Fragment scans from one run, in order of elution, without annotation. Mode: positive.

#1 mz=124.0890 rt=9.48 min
123.064  2;
123.092  12;
124.038  3;
124.087  100

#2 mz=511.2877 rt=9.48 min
142.938  100;
160.946  17;
200.974  8;
224.911  7;
226.961  14;
254.907  8;
262.897  11;
263.862  11;
287.154  8;
298.985  10;
308.904  9;
342.841  13;
343.082  9;
377.288  12;
398.851  2;
400.785  9;
402.834  8;
406.721  6;
445.011  7;
447.929  8;
454.180  10;
508.350  8;
508.865  10;
508.983  2

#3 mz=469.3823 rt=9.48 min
158.969  35;
162.998  68;
182.915  8;
218.937  100;
222.901  59;
225.225  61;
240.917  80;
287.178  62;
301.898  66;
362.811  31;
363.831  40;
420.803  31;
422.755  60;
422.788  46;
440.811  33;
466.358  18

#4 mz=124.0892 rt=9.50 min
123.092  12;
123.122  1;
123.965  2;
123.999  2;
124.040  5;
124.087  100

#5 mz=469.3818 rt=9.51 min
80.951  100;
216.914  63;
235.019  43;
287.170  86;
334.965  34;
401.802  55;
420.788  45;
422.777  38;
440.770  39;
452.363  76;
466.970  52

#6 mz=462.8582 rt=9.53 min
80.950  17;
90.975  7;
123.042  10;
158.969  26;
176.039  15;
183.208  16;
226.951  100;
246.928  22;
256.906  17;
268.957  16;
294.931  18;
297.082  15;
299.135  25;
313.187  4;
324.812  10;
347.864  15;
356.817  22;
358.242  19;
414.246  14;
460.284  25;
461.257  14

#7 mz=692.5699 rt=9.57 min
145.103  18;
147.113  18;
149.135  25;
175.147  24;
178.154  17;
198.150  19;
205.199  15;
254.069  15;
335.280  15;
358.726  17;
359.274  16;
376.288  100;
378.295  17;
402.330  41;
427.771  23;
444.771  33;
445.809  14;
447.288  16;
449.114  13;
463.799  20;
538.594  21;
554.753  16;
579.774  16;
625.772  23;
626.732  20;
629.763  17;
690.295  15;
690.475  13

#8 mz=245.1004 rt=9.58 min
107.966  12;
151.114  11;
160.206  4;
178.896  7;
203.129  7;
227.199  12;
245.102  100

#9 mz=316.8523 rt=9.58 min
80.950  53;
82.949  41;
181.950  37;
315.183  100

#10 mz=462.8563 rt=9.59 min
82.991  40;
90.977  42;
141.161  11;
158.965  100;
183.210  25;
232.165  5;
260.944  10;
267.200  27;
273.065  13;
278.854  30;
294.980  8;
326.941  20;
381.838  36;
400.796  19;
414.900  10;
432.813  40;
460.977  21

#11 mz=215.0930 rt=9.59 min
80.948  28;
172.101  36;
215.090  100

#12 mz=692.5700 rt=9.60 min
158.963  5;
159.118  4;
164.924  4;
166.121  8;
184.131  4;
204.987  4;
217.201  5;
324.859  5;
345.858  4;
352.903  5;
376.285  7;
377.293  4;
378.288  9;
394.313  5;
402.336  19;
403.338  6;
444.349  7;
460.827  4;
473.091  4;
538.580  5;
540.372  4;
564.058  4;
627.585  4;
676.953  4;
688.901  5;
690.843  5;
690.965  5;
692.563  100

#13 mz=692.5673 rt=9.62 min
95.081  3;
109.102  3;
118.092  3;
145.106  4;
161.133  3;
194.198  3;
196.136  3;
235.913  3;
276.944  6;
291.249  5;
301.876  3;
308.217  3;
376.289  11;
377.270  3;
378.293  3;
396.247  3;
402.339  12;
403.339  4;
440.805  3;
440.900  3;
444.343  3;
497.795  3;
538.627  4;
628.848  4;
630.728  3;
689.702  4;
690.980  4;
692.561  100

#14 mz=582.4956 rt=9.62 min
86.061  95;
109.100  49;
132.068  53;
137.146  83;
172.095  73;
240.921  98;
244.890  45;
260.248  60;
263.865  82;
271.246  55;
278.926  55;
330.882  53;
334.275  67;
345.845  80;
348.845  64;
382.835  63;
390.304  64;
400.853  72;
416.880  52;
440.827  50;
444.882  57;
448.951  57;
490.812  56;
497.058  54;
508.819  68;
536.838  89;
564.643  52;
580.952  100

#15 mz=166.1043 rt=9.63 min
124.085  100

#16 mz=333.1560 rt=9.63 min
157.141  3;
166.093  16;
267.092  21;
331.206  80;
331.278  16;
333.154  100

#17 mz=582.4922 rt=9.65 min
95.085  10;
109.098  8;
226.947  11;
262.864  11;
309.148  10;
312.041  7;
322.867  5;
327.209  6;
333.899  7;
334.273  25;
360.849  10;
364.822  10;
365.285  6;
384.840  11;
385.871  9;
403.817  10;
412.764  5;
420.809  6;
422.827  6;
423.829  15;
450.820  6;
501.920  10;
518.794  11;
520.755  9;
534.829  11;
536.784  7;
580.580  7;
582.488  100

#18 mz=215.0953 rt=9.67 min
80.948  80;
90.978  65;
95.058  61;
107.965  69;
175.108  58;
198.100  100

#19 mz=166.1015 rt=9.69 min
124.086  8;
132.072  11;
137.110  10;
144.100  2;
164.088  11;
166.103  100

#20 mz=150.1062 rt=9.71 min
82.946  27;
109.073  23;
116.972  35;
150.103  100

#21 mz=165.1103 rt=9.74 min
107.059  100

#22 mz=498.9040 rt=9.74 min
158.962  65;
226.954  100;
227.127  13;
227.803  6;
232.894  26;
294.934  38;
300.884  27;
341.876  48;
362.921  51;
372.147  33;
383.900  35;
390.853  30;
403.806  31;
411.846  21;
483.170  17;
496.307  12;
497.188  18

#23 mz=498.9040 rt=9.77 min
158.954  12;
178.059  23;
226.947  100;
269.018  13;
287.962  5;
322.808  12;
323.856  13;
338.868  18;
343.218  25;
364.967  10;
384.730  15;
390.846  26;
414.822  17;
430.904  14;
436.846  14;
450.964  16;
496.406  15

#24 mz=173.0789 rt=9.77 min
130.059  15;
173.078  100

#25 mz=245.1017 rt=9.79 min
90.981  26;
107.965  20;
152.971  11;
156.995  32;
160.091  9;
162.104  19;
181.163  6;
245.100  100

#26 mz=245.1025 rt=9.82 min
93.073  26;
95.088  17;
124.085  21;
176.109  23;
178.863  5;
203.103  13;
228.028  20;
245.098  100

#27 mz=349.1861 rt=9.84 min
283.122  9;
301.885  5;
318.149  10;
349.184  100

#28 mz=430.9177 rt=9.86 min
91.979  11;
102.119  3;
158.968  11;
226.952  100;
226.984  8;
227.957  25;
256.896  10;
294.938  12;
295.973  9;
300.883  18;
311.290  12;
322.867  14;
344.818  11;
362.920  8;
368.871  5;
387.869  8;
394.863  2;
414.876  9;
426.961  5;
429.317  18

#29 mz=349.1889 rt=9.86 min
306.941  19;
330.144  62;
347.192  100;
347.230  71;
347.293  63

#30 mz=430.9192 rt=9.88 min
158.958  30;
222.921  12;
226.951  100;
226.998  14;
278.906  12;
294.936  18;
322.870  12;
365.088  11;
369.876  4;
386.886  19;
386.977  13;
429.240  10

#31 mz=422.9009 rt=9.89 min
89.053  16;
159.969  15;
203.917  20;
218.920  22;
218.934  19;
220.940  21;
223.912  18;
224.909  30;
240.912  35;
241.918  21;
242.855  16;
242.884  22;
244.886  14;
300.886  19;
301.884  13;
308.908  100;
330.890  5;
331.891  16;
342.845  21;
348.890  12;
352.894  10;
356.925  20;
360.858  30;
376.901  31;
404.977  25

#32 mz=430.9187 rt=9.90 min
90.979  15;
141.975  9;
158.964  8;
176.985  5;
226.953  100;
226.994  5;
227.963  7;
278.905  7;
282.873  7;
294.932  7;
294.990  5;
295.958  11;
300.887  11;
311.288  6;
318.133  9;
322.868  17;
327.833  6;
340.866  6;
359.885  5;
364.937  7;
368.865  10;
382.949  5;
387.911  8;
412.185  5;
429.230  4;
429.257  6

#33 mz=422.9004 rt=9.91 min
158.963  13;
222.912  28;
223.901  13;
226.952  19;
227.958  15;
239.153  14;
240.919  100;
241.916  20;
244.910  18;
245.138  6;
245.890  19;
297.104  17;
308.909  80;
309.905  14;
310.907  16;
329.144  4;
330.887  20;
338.873  8;
339.874  12;
342.841  9;
348.894  10;
358.847  8;
370.119  17;
376.894  49;
377.921  13;
378.878  19

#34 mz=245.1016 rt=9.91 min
107.953  47;
124.086  37;
160.089  42;
228.963  33;
245.102  100

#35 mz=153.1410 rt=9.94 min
108.083  5;
124.085  3;
153.140  100

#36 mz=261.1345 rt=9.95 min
90.976  3;
101.069  5;
138.057  3;
147.080  4;
175.092  3;
204.155  4;
216.108  2;
220.168  4;
233.136  3;
242.161  4;
245.145  4;
245.286  3;
259.158  4;
261.132  100

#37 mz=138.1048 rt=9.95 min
96.080  4;
108.053  5;
121.074  3;
138.104  100

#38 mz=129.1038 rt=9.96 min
85.040  20;
129.103  100

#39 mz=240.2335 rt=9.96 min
90.976  10;
125.097  10;
198.222  9;
200.198  10;
202.114  16;
203.892  9;
220.905  2;
240.231  100

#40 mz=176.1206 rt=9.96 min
118.084  100;
136.071  82;
159.967  79

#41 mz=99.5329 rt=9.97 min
79.018  61;
82.013  6;
87.009  6;
88.001  6;
88.023  100;
89.022  2;
90.864  1;
91.028  10;
91.902  2;
97.009  14;
97.027  60;
97.952  3;
98.005  4

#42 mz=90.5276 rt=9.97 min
79.018  62;
80.045  2;
88.022  100;
88.108  9

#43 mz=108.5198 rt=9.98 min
87.004  42;
88.026  60;
89.964  100;
97.014  74;
98.016  79;
98.962  43;
99.952  69

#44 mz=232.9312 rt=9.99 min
84.960  20;
144.005  35;
157.002  34;
158.923  23;
160.934  25;
162.925  31;
164.925  26;
165.910  37;
174.953  28;
178.947  28;
183.916  39;
186.922  59;
187.945  62;
188.924  26;
196.935  30;
204.948  36;
210.951  20;
214.918  74;
215.927  21;
216.957  26;
221.935  20;
222.859  22;
222.939  71;
226.975  57;
227.958  20;
228.938  59;
229.935  22;
232.929  100

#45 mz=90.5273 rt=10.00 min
79.019  27;
88.024  100;
88.044  3;
89.027  4

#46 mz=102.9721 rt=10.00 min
79.018  24;
84.961  100;
85.042  1;
85.962  2;
85.985  4;
88.025  38;
88.118  1;
97.030  17;
99.025  3;
102.971  23

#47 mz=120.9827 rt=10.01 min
84.961  100;
88.025  2;
97.028  1;
102.014  1;
102.971  46;
109.891  1;
110.014  2;
111.021  1;
120.981  43

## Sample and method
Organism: Homo sapiens
Acquired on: maXis
Preparation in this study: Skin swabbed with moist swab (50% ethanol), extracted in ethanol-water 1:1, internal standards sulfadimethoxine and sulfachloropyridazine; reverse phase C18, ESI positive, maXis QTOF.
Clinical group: healthy
Material: facial skin swab
Extract: ethanol-water 1:1
Method: C18 reverse phase, ESI positive, maXis
Dataset: Shiseido skin samples
